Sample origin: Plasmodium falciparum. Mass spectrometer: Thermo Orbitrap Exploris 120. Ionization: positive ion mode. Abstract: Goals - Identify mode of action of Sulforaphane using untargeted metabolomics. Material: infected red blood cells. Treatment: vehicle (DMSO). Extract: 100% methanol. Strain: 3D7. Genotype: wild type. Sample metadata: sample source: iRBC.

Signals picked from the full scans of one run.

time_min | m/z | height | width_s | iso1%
2.32 | 766.560 | 5.2e6 | 9 | 42
2.32 | 790.560 | 5.0e6 | 16 | 51
2.32 | 764.544 | 3.3e6 | 9 | 43
2.34 | 792.576 | 5.2e6 | 9 | 47
2.34 | 788.544 | 3.7e6 | 23 | 51
2.51 | 667.623 | 5.5e6 | 31 | -
2.52 | 651.413 | 5.7e6 | 25 | -
2.52 | 641.629 | 4.7e6 | 24 | -
2.52 | 719.453 | 4.4e6 | 20 | -
2.52 | 636.625 | 3.9e6 | 25 | -
2.54 | 710.114 | 8.3e6 | 24 | -
2.54 | 680.652 | 7.9e6 | 28 | -
2.54 | 661.085 | 7.2e6 | 21 | -
2.54 | 791.371 | 3.5e6 | 24 | -
2.54 | 618.793 | 3.4e6 | 17 | -
2.55 | 676.127 | 9.1e6 | 32 | -
2.55 | 714.894 | 6.9e6 | 30 | -
2.55 | 656.527 | 5.8e6 | 19 | -
2.55 | 744.245 | 4.1e6 | 29 | -
2.55 | 650.112 | 3.8e6 | 27 | -
2.55 | 651.189 | 3.7e6 | 35 | -
2.55 | 715.851 | 3.4e6 | 6 | -
2.55 | 724.956 | 3.3e6 | 33 | 80
2.57 | 685.433 | 7.1e6 | 26 | 28
2.57 | 741.466 | 4.3e6 | 26 | -
2.57 | 735.962 | 4.0e6 | 23 | -
2.57 | 746.969 | 3.7e6 | 30 | -
2.57 | 680.541 | 3.2e6 | 9 | -
2.58 | 627.698 | 7.4e6 | 23 | -
2.58 | 661.196 | 6.9e6 | 30 | -
2.58 | 656.304 | 6.7e6 | 24 | -
2.58 | 646.521 | 5.6e6 | 21 | -
2.58 | 671.523 | 5.4e6 | 17 | -
2.58 | 857.535 | 4.7e6 | 21 | -
2.58 | 627.497 | 4.6e6 | 10 | -
2.58 | 791.246 | 4.3e6 | 22 | -
2.58 | 640.224 | 4.0e6 | 24 | -
2.58 | 734.350 | 3.7e6 | 25 | -
2.58 | 661.531 | 3.6e6 | 10 | -
2.58 | 758.352 | 3.4e6 | 11 | -
2.60 | 656.416 | 1.1e7 | 25 | -
2.60 | 676.227 | 1.1e7 | 22 | -
2.60 | 690.658 | 9.6e6 | 22 | -
2.60 | 654.315 | 8.7e6 | 20 | -
2.60 | 685.544 | 8.6e6 | 22 | -
2.60 | 685.033 | 8.5e6 | 28 | -
2.60 | 645.509 | 7.3e6 | 28 | -
2.60 | 632.101 | 7.1e6 | 26 | -
2.60 | 710.003 | 6.2e6 | 25 | -
2.60 | 729.570 | 6.1e6 | 18 | 82
2.60 | 744.357 | 6.0e6 | 19 | -
2.60 | 744.468 | 6.0e6 | 28 | -
2.60 | 663.220 | 6.0e6 | 25 | -
2.60 | 729.681 | 5.8e6 | 27 | -
2.60 | 752.598 | 5.6e6 | 22 | -
2.60 | 813.134 | 4.8e6 | 24 | -
2.60 | 763.729 | 4.7e6 | 26 | -
2.60 | 656.507 | 4.4e6 | 10 | -
2.60 | 741.591 | 4.4e6 | 27 | -
2.60 | 690.881 | 4.3e6 | 28 | -
2.60 | 788.494 | 4.2e6 | 27 | -
2.60 | 702.943 | 4.1e6 | 26 | -
2.60 | 757.976 | 3.9e6 | 28 | -
2.60 | 684.732 | 3.8e6 | 25 | -
2.60 | 818.762 | 3.8e6 | 23 | -
2.60 | 824.015 | 3.7e6 | 27 | -
2.60 | 664.512 | 3.6e6 | 7 | -
2.60 | 666.422 | 3.4e6 | 25 | -
2.60 | 715.751 | 3.4e6 | 26 | -
2.60 | 707.146 | 3.4e6 | 31 | -
2.60 | 863.824 | 3.3e6 | 16 | -
2.60 | 690.993 | 3.2e6 | 12 | -
2.61 | 658.516 | 1.3e7 | 25 | -
2.61 | 658.617 | 9.9e6 | 26 | -
2.61 | 649.611 | 8.3e6 | 29 | -
2.61 | 632.402 | 7.7e6 | 25 | -
2.61 | 705.334 | 7.4e6 | 20 | -
2.61 | 680.986 | 6.8e6 | 16 | -
2.61 | 664.420 | 6.0e6 | 27 | -
2.61 | 658.817 | 5.5e6 | 32 | -
2.61 | 780.114 | 5.5e6 | 23 | -
2.61 | 636.302 | 5.0e6 | 8 | -
2.61 | 785.617 | 5.0e6 | 24 | -
2.61 | 641.518 | 4.5e6 | 28 | 105
2.61 | 706.945 | 4.5e6 | 21 | -
2.61 | 628.308 | 4.1e6 | 29 | -
2.61 | 665.865 | 4.0e6 | 29 | -
2.61 | 818.888 | 4.0e6 | 23 | -
2.61 | 636.737 | 3.9e6 | 22 | -
2.61 | 656.081 | 3.9e6 | 24 | -
2.61 | 736.213 | 3.9e6 | 21 | -
2.61 | 707.046 | 3.9e6 | 28 | -
2.61 | 895.558 | 3.8e6 | 24 | -
2.61 | 730.016 | 3.7e6 | 24 | -
2.61 | 711.247 | 3.6e6 | 25 | -
2.61 | 693.537 | 3.6e6 | 15 | -
2.61 | 697.940 | 3.6e6 | 27 | -
2.63 | 667.322 | 1.2e7 | 23 | -
2.63 | 649.912 | 1.1e7 | 22 | -
2.63 | 663.019 | 1.0e7 | 28 | -
2.63 | 649.711 | 1.0e7 | 30 | -
2.63 | 671.825 | 1.0e7 | 25 | -
2.63 | 680.630 | 1.0e7 | 27 | -
2.63 | 640.906 | 9.8e6 | 24 | -
2.63 | 670.868 | 9.7e6 | 26 | 65
2.63 | 665.977 | 9.4e6 | 25 | -
2.63 | 658.416 | 9.3e6 | 36 | 56
2.63 | 719.898 | 9.2e6 | 16 | -
2.63 | 670.980 | 9.2e6 | 23 | -
2.63 | 658.717 | 9.1e6 | 31 | -
2.63 | 636.604 | 8.5e6 | 18 | -
2.63 | 675.760 | 8.1e6 | 28 | 83
2.63 | 705.222 | 7.8e6 | 27 | -
2.63 | 667.121 | 7.3e6 | 20 | -
2.63 | 724.789 | 7.2e6 | 21 | -
2.63 | 651.301 | 6.7e6 | 12 | 59
2.63 | 627.899 | 6.6e6 | 23 | -
2.63 | 632.001 | 6.6e6 | 23 | -
2.63 | 627.598 | 6.1e6 | 20 | -
2.63 | 725.012 | 6.0e6 | 15 | -
2.63 | 796.749 | 6.0e6 | 15 | -
2.63 | 651.524 | 5.9e6 | 24 | -
2.63 | 627.798 | 5.8e6 | 31 | -
2.63 | 670.757 | 5.6e6 | 26 | 149
2.63 | 768.982 | 5.4e6 | 15 | 89
2.63 | 702.543 | 5.2e6 | 30 | -
2.63 | 739.688 | 5.2e6 | 21 | -
2.63 | 807.630 | 5.0e6 | 21 | -
2.63 | 759.143 | 4.8e6 | 25 | -
2.63 | 648.320 | 4.7e6 | 19 | -
2.63 | 627.999 | 4.6e6 | 22 | -
2.63 | 729.459 | 4.5e6 | 26 | -
2.63 | 774.486 | 4.5e6 | 29 | -
2.63 | 705.557 | 4.5e6 | 25 | -
2.63 | 796.498 | 4.5e6 | 25 | -
2.63 | 790.995 | 4.5e6 | 21 | -
2.63 | 681.098 | 4.5e6 | 22 | -
2.63 | 660.418 | 4.4e6 | 24 | -
2.63 | 618.893 | 4.1e6 | 27 | -
2.63 | 636.904 | 4.0e6 | 33 | -
2.63 | 824.265 | 3.9e6 | 32 | -
2.63 | 920.429 | 3.8e6 | 24 | -
2.63 | 863.968 | 3.8e6 | 20 | -
2.63 | 725.081 | 3.7e6 | 27 | -
2.63 | 997.452 | 3.7e6 | 12 | -
2.63 | 646.297 | 3.6e6 | 34 | 126
2.63 | 640.588 | 3.6e6 | 17 | -
2.63 | 744.580 | 3.6e6 | 29 | -
2.63 | 652.231 | 3.6e6 | 28 | -
2.63 | 640.497 | 3.6e6 | 14 | -
2.63 | 695.773 | 3.5e6 | 33 | -
2.63 | 614.591 | 3.4e6 | 13 | -
2.63 | 882.692 | 3.3e6 | 20 | -
2.63 | 708.447 | 3.2e6 | 29 | -
2.64 | 636.403 | 1.3e7 | 29 | -
2.64 | 645.309 | 1.1e7 | 29 | -
2.64 | 649.812 | 1.0e7 | 27 | -
2.64 | 675.872 | 9.3e6 | 25 | -
2.64 | 700.330 | 9.3e6 | 19 | -
2.64 | 654.014 | 9.2e6 | 30 | -
2.64 | 645.409 | 9.1e6 | 33 | 59
2.64 | 695.327 | 8.6e6 | 21 | -
2.64 | 689.335 | 7.9e6 | 20 | -
2.64 | 666.088 | 7.7e6 | 31 | -
2.64 | 705.111 | 7.6e6 | 29 | 100
2.64 | 719.786 | 7.0e6 | 25 | 72
2.64 | 685.133 | 6.9e6 | 25 | -
2.64 | 641.107 | 6.6e6 | 22 | -
2.64 | 632.201 | 6.5e6 | 24 | -
2.64 | 653.913 | 6.4e6 | 26 | 98
2.64 | 685.233 | 6.2e6 | 24 | -
2.64 | 698.140 | 6.0e6 | 15 | -
2.64 | 675.649 | 5.9e6 | 20 | 143
2.64 | 715.229 | 5.8e6 | 28 | -
2.64 | 807.505 | 5.7e6 | 24 | 49
2.64 | 656.193 | 5.6e6 | 29 | -
2.64 | 780.239 | 5.5e6 | 17 | -
2.64 | 739.465 | 5.3e6 | 26 | -
2.64 | 785.742 | 5.3e6 | 21 | -
2.64 | 700.108 | 5.0e6 | 11 | -
2.64 | 645.108 | 4.9e6 | 25 | 95
2.64 | 695.216 | 4.9e6 | 28 | -
2.64 | 754.251 | 4.8e6 | 11 | -
2.64 | 640.705 | 4.8e6 | 22 | 108
2.64 | 623.496 | 4.7e6 | 9 | -
2.64 | 719.675 | 4.7e6 | 17 | -
2.64 | 763.479 | 4.7e6 | 21 | -
2.64 | 749.360 | 4.5e6 | 27 | -
2.64 | 714.783 | 4.5e6 | 20 | 159
2.64 | 741.717 | 4.4e6 | 24 | -
2.64 | 715.340 | 4.4e6 | 24 | -
2.64 | 802.252 | 4.3e6 | 28 | -
2.64 | 907.850 | 4.3e6 | 22 | -
2.64 | 829.518 | 4.2e6 | 19 | -
2.64 | 754.363 | 4.1e6 | 26 | -
2.64 | 623.195 | 4.0e6 | 30 | -
2.64 | 813.008 | 3.8e6 | 29 | 119
2.64 | 769.233 | 3.8e6 | 28 | -
2.64 | 644.226 | 3.7e6 | 29 | -
2.64 | 700.665 | 3.6e6 | 27 | -
2.64 | 664.329 | 3.6e6 | 31 | -
2.64 | 641.406 | 3.6e6 | 26 | 113
2.64 | 676.528 | 3.6e6 | 25 | -
2.64 | 646.744 | 3.4e6 | 28 | -
2.64 | 692.062 | 3.2e6 | 13 | -
2.66 | 654.214 | 1.3e7 | 29 | -
2.66 | 654.114 | 1.0e7 | 27 | -
2.66 | 684.932 | 9.3e6 | 25 | -
2.66 | 700.219 | 8.9e6 | 23 | 80
2.66 | 685.655 | 8.8e6 | 23 | -
2.66 | 663.120 | 8.5e6 | 28 | -
2.66 | 666.199 | 8.3e6 | 21 | -
2.66 | 690.435 | 8.2e6 | 28 | -
2.66 | 690.547 | 8.0e6 | 30 | -
2.66 | 667.522 | 7.8e6 | 33 | -
2.66 | 715.006 | 7.6e6 | 18 | -
2.66 | 695.438 | 7.4e6 | 34 | -
2.66 | 685.878 | 6.4e6 | 17 | -
2.66 | 662.719 | 5.6e6 | 28 | -
2.66 | 675.926 | 5.5e6 | 25 | -
2.66 | 774.736 | 5.5e6 | 17 | -
2.66 | 829.769 | 5.4e6 | 21 | -
2.66 | 694.038 | 5.4e6 | 9 | -
2.66 | 680.930 | 5.4e6 | 25 | -
2.66 | 698.441 | 5.2e6 | 15 | -
2.66 | 680.530 | 5.1e6 | 28 | -
2.66 | 734.462 | 5.1e6 | 23 | -
2.66 | 749.137 | 5.0e6 | 19 | -
2.66 | 747.220 | 4.9e6 | 24 | -
2.66 | 779.988 | 4.8e6 | 19 | -
2.66 | 758.101 | 4.7e6 | 17 | -
2.66 | 758.226 | 4.4e6 | 26 | -
2.66 | 725.123 | 4.4e6 | 27 | -
2.66 | 888.982 | 4.4e6 | 18 | -
2.66 | 720.232 | 4.3e6 | 25 | -
2.66 | 901.561 | 4.3e6 | 17 | -
2.66 | 710.449 | 4.2e6 | 25 | -
2.66 | 632.301 | 4.2e6 | 25 | -
2.66 | 773.594 | 4.0e6 | 20 | -
2.66 | 895.271 | 4.0e6 | 17 | -
2.66 | 656.233 | 3.9e6 | 15 | -
2.66 | 818.512 | 3.9e6 | 25 | 56
2.66 | 747.094 | 3.8e6 | 31 | -
2.66 | 774.359 | 3.7e6 | 17 | 90
2.66 | 671.314 | 3.7e6 | 24 | -
2.66 | 1026.802 | 3.4e6 | 23 | -
2.67 | 671.624 | 9.9e6 | 25 | -
2.67 | 671.724 | 9.1e6 | 32 | -
2.67 | 640.806 | 8.7e6 | 23 | -
2.67 | 685.766 | 8.3e6 | 29 | -
2.67 | 680.875 | 7.3e6 | 24 | -
2.67 | 724.901 | 6.4e6 | 26 | -
2.67 | 693.738 | 6.4e6 | 24 | -
2.67 | 644.317 | 5.4e6 | 20 | -
2.67 | 734.907 | 5.3e6 | 5 | -
2.67 | 749.249 | 5.1e6 | 16 | -
2.67 | 752.472 | 5.1e6 | 22 | 48
2.67 | 680.831 | 5.0e6 | 33 | -
2.67 | 769.107 | 5.0e6 | 24 | -
2.67 | 658.316 | 4.9e6 | 25 | -
2.67 | 663.320 | 4.5e6 | 20 | -
2.67 | 730.460 | 4.5e6 | 13 | -
2.67 | 631.900 | 4.4e6 | 27 | -
2.67 | 636.804 | 4.4e6 | 26 | -
2.67 | 802.127 | 4.3e6 | 24 | -
2.67 | 785.868 | 4.1e6 | 15 | -
2.67 | 664.238 | 3.9e6 | 21 | -
2.67 | 668.422 | 3.8e6 | 29 | -
2.67 | 933.008 | 3.8e6 | 28 | -
2.67 | 835.272 | 3.8e6 | 31 | -
2.67 | 846.028 | 3.8e6 | 22 | -
2.67 | 1034.141 | 3.7e6 | 18 | -
2.67 | 857.034 | 3.6e6 | 9 | -
2.67 | 920.286 | 3.6e6 | 14 | -
2.67 | 672.425 | 3.6e6 | 36 | -
2.67 | 876.260 | 3.5e6 | 18 | -
2.69 | 636.503 | 7.3e6 | 28 | -
2.69 | 660.973 | 5.6e6 | 19 | -
2.69 | 623.296 | 5.1e6 | 29 | -
2.69 | 644.408 | 4.9e6 | 30 | -
2.69 | 773.819 | 4.8e6 | 25 | -
2.69 | 791.120 | 4.8e6 | 25 | -
2.69 | 623.396 | 4.8e6 | 29 | -
2.69 | 704.999 | 4.5e6 | 23 | -
2.69 | 813.259 | 4.4e6 | 22 | -
2.69 | 709.891 | 4.0e6 | 23 | 187
2.69 | 752.723 | 3.9e6 | 23 | -
2.69 | 672.334 | 3.5e6 | 5 | -
2.69 | 888.839 | 3.5e6 | 9 | -
2.69 | 730.585 | 3.5e6 | 21 | -
2.69 | 746.844 | 3.5e6 | 11 | 106
2.69 | 631.846 | 3.4e6 | 26 | -
2.69 | 882.550 | 3.2e6 | 15 | -
2.70 | 680.429 | 1.1e7 | 33 | 73
2.70 | 667.221 | 8.1e6 | 31 | 53
2.70 | 676.027 | 8.1e6 | 35 | -
2.70 | 695.550 | 7.5e6 | 24 | -
2.70 | 641.006 | 7.0e6 | 33 | -
2.70 | 720.009 | 6.4e6 | 29 | -
2.70 | 734.684 | 6.4e6 | 28 | -
2.70 | 690.770 | 6.4e6 | 26 | -
2.70 | 672.025 | 5.9e6 | 29 | -
2.70 | 661.419 | 5.7e6 | 24 | -
2.70 | 695.661 | 5.7e6 | 30 | -
2.70 | 689.234 | 5.5e6 | 30 | -
2.70 | 807.756 | 5.3e6 | 13 | -
2.70 | 768.815 | 5.2e6 | 16 | -
2.70 | 802.002 | 4.9e6 | 20 | -
2.70 | 652.413 | 4.9e6 | 13 | -
2.70 | 702.643 | 4.8e6 | 36 | -
2.70 | 780.365 | 4.7e6 | 24 | -
2.70 | 636.848 | 4.6e6 | 16 | -
2.70 | 702.743 | 4.5e6 | 21 | -
2.70 | 698.040 | 4.5e6 | 28 | -
2.70 | 649.511 | 4.3e6 | 30 | -
2.70 | 763.812 | 4.3e6 | 22 | 80
2.70 | 914.140 | 3.7e6 | 25 | -
2.70 | 654.515 | 3.5e6 | 27 | -
2.70 | 939.297 | 3.5e6 | 22 | -
2.70 | 807.881 | 3.5e6 | 29 | -
2.70 | 764.035 | 3.4e6 | 28 | -
2.70 | 1034.308 | 3.4e6 | 14 | -
2.70 | 882.836 | 3.3e6 | 18 | -
2.70 | 913.997 | 3.3e6 | 23 | -
2.70 | 778.599 | 3.3e6 | 28 | -
2.70 | 1004.790 | 3.2e6 | 15 | -
2.72 | 662.819 | 1.2e7 | 30 | -
2.72 | 689.435 | 1.1e7 | 12 | -
2.72 | 680.730 | 7.4e6 | 27 | -
2.72 | 693.938 | 6.6e6 | 26 | -
2.72 | 684.832 | 6.6e6 | 29 | -
2.72 | 698.341 | 5.0e6 | 30 | -
2.72 | 666.311 | 4.8e6 | 29 | -
2.72 | 660.509 | 4.6e6 | 17 | -
2.72 | 652.504 | 4.6e6 | 24 | -
2.72 | 736.088 | 4.4e6 | 24 | -
2.72 | 715.851 | 4.3e6 | 17 | -
2.72 | 835.146 | 4.0e6 | 20 | -
2.72 | 685.989 | 3.9e6 | 30 | -
2.72 | 840.524 | 3.8e6 | 28 | -
2.72 | 829.643 | 3.7e6 | 22 | -
2.72 | 889.125 | 3.3e6 | 28 | -
2.72 | 876.547 | 3.3e6 | 22 | -
2.72 | 964.456 | 3.2e6 | 10 | -
2.73 | 700.442 | 7.7e6 | 25 | -
2.73 | 645.208 | 7.5e6 | 35 | -
2.73 | 754.140 | 7.0e6 | 13 | -
2.73 | 661.308 | 6.2e6 | 24 | -
2.73 | 729.793 | 5.8e6 | 25 | -
2.73 | 668.331 | 5.1e6 | 20 | -
2.73 | 796.874 | 4.3e6 | 17 | -
2.73 | 644.590 | 4.1e6 | 20 | -
2.73 | 749.471 | 4.1e6 | 26 | -
2.73 | 689.134 | 3.9e6 | 21 | 102
2.73 | 702.844 | 3.9e6 | 33 | -
2.73 | 754.475 | 3.9e6 | 18 | -
2.73 | 763.924 | 3.8e6 | 23 | -
2.73 | 926.862 | 3.4e6 | 22 | -
2.73 | 1019.465 | 3.4e6 | 17 | -
2.73 | 914.283 | 3.3e6 | 20 | -
2.73 | 660.235 | 3.3e6 | 24 | -
2.75 | 662.919 | 9.9e6 | 32 | -
2.75 | 780.554 | 9.4e6 | 49 | -
2.75 | 640.406 | 5.5e6 | 12 | -
2.75 | 739.576 | 5.4e6 | 32 | -
2.75 | 693.637 | 5.3e6 | 28 | -
2.75 | 806.570 | 5.1e6 | 51 | 57
2.75 | 648.502 | 5.0e6 | 17 | -
2.75 | 785.492 | 4.6e6 | 28 | -
2.75 | 671.424 | 4.5e6 | 26 | -
2.75 | 759.032 | 4.2e6 | 23 | -
2.75 | 1041.478 | 4.1e6 | 15 | -
2.75 | 1026.635 | 3.6e6 | 25 | -
2.75 | 648.228 | 3.3e6 | 25 | -
2.76 | 667.422 | 1.2e7 | 30 | -
2.76 | 676.328 | 6.6e6 | 30 | -
2.76 | 698.240 | 6.2e6 | 28 | -
2.76 | 693.838 | 6.1e6 | 37 | -
2.76 | 689.536 | 5.8e6 | 25 | -
2.76 | 710.337 | 5.6e6 | 21 | -
2.76 | 656.324 | 4.2e6 | 33 | -
2.76 | 754.029 | 3.9e6 | 27 | -
2.76 | 636.314 | 3.9e6 | 7 | -
2.76 | 620.394 | 3.7e6 | 27 | -
2.76 | 720.454 | 3.6e6 | 18 | -
2.76 | 736.338 | 3.6e6 | 8 | -
2.76 | 851.532 | 3.5e6 | 22 | -
2.76 | 870.114 | 3.3e6 | 31 | -
2.78 | 796.624 | 5.9e6 | 18 | -
2.78 | 202.078 | 5.7e6 | 29 | -
2.78 | 724.678 | 5.3e6 | 30 | -
2.78 | 818.637 | 4.3e6 | 28 | -
2.78 | 734.796 | 4.3e6 | 29 | -
2.78 | 945.587 | 4.1e6 | 21 | -
2.78 | 702.442 | 3.8e6 | 34 | -
2.78 | 824.140 | 3.5e6 | 28 | -
2.78 | 1033.974 | 3.4e6 | 22 | -
2.78 | 1026.970 | 3.2e6 | 18 | -
2.78 | 876.403 | 3.2e6 | 15 | -
2.79 | 756.554 | 1.4e7 | 51 | -
